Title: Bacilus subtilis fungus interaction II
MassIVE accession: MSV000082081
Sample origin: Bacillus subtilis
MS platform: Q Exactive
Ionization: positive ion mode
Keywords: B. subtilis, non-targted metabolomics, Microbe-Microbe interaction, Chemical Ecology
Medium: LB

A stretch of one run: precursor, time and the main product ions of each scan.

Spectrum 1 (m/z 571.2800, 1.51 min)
86.0964 3
133.0608 8
187.1078 11
197.1286 7
213.0873 15
215.1396 23
230.1139 100
243.1341 12
268.0942 3
329.1820 5

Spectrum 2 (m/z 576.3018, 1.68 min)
110.0714 7
120.0479 48
130.0863 6
141.0657 4
148.0428 8
153.1021 4
155.0818 10
157.0973 5
167.0816 6
175.1075 5
181.0975 11
183.1494 4
185.0923 16
196.1081 5
203.1030 8
217.1189 7
218.1223 4
224.1040 6
229.1550 100
245.0955 9
249.0925 3
259.0743 6
267.1333 11
268.1292 14
286.1396 5
288.1011 7
294.1819 5
312.1917 18
314.1699 6
315.1768 4
332.1274 18
350.1387 25
358.1800 13
376.1905 37
502.3891 6
514.2861 9

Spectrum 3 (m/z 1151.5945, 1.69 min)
110.0715 51
155.0927 22
166.0612 13
181.0989 3
207.1252 6
208.1071 3
217.1178 16
221.1044 3
235.1192 100
248.1146 6
249.0980 20
266.1238 30
276.1099 4
294.1202 4
314.1719 22
328.1387 5
339.2030 4
363.1785 20
519.1772 4
782.5366 3
799.8623 4
806.1188 4
882.7635 4
1151.5894 13

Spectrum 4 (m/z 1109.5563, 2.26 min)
86.0967 13
126.0552 4
217.1188 29
224.9219 3
229.1552 12
296.1608 11
314.1706 100
427.2559 11
524.7264 4
617.3315 6
635.3361 5

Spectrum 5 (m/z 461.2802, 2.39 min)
86.0966 5
110.0714 78
138.0529 9
138.0665 6
178.1341 19
183.1495 6
206.1291 6
211.1446 3
223.1558 47
233.1242 3
234.1243 2
235.1057 4
251.1526 55
319.2132 4
330.1933 2
348.1899 40
392.2301 3
433.2929 4
461.2749 100

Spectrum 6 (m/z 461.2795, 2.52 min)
86.0950 1
110.0697 10
138.0508 6
138.0639 1
154.0840 5
178.1342 3
183.1502 1
206.1274 1
223.1558 6
233.1261 3
246.1214 1
251.1359 14
318.2151 6
346.1802 2
346.2088 2
348.1899 11
364.1860 2
364.2218 31
433.2801 1
461.2765 100

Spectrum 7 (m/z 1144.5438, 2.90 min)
159.0513 6
205.9651 3
330.2280 4
362.3995 4
369.1882 31
412.8893 5
523.2613 15
655.3180 4
865.4645 12
865.6599 4
1007.5203 12
1121.8531 4
1141.3253 4
1144.5442 100

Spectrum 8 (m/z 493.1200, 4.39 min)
91.0245 4
166.9629 8
170.0461 4
192.9785 72
210.9890 16
236.2090 4
349.1419 32
493.1145 100

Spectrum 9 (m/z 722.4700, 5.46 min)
124.9378 9
142.9482 2
167.9799 33
176.9923 4
185.9906 9
260.9716 1
287.1948 2
301.2115 4
387.1900 2
401.2060 13
415.2223 7
423.1890 6
433.5152 1
437.2054 2
466.2318 8
480.2506 2
679.4304 4
722.4726 100

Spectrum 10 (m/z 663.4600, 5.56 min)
327.0781 26
383.1412 42
439.2038 61
495.2666 100
522.4603 6
551.3290 56
607.3918 32
663.4646 29

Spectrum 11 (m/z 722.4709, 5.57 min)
124.9377 12
142.9485 1
167.9800 28
176.9924 3
185.9906 11
226.0222 1
301.2104 6
401.2083 12
415.2244 5
423.1899 6
437.2032 3
466.2307 7
480.2472 1
555.6617 1
679.4310 4
722.4728 100

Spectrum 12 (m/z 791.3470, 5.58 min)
167.9801 11
202.7584 5
232.2044 5
275.2816 4
723.4761 64
791.3528 100
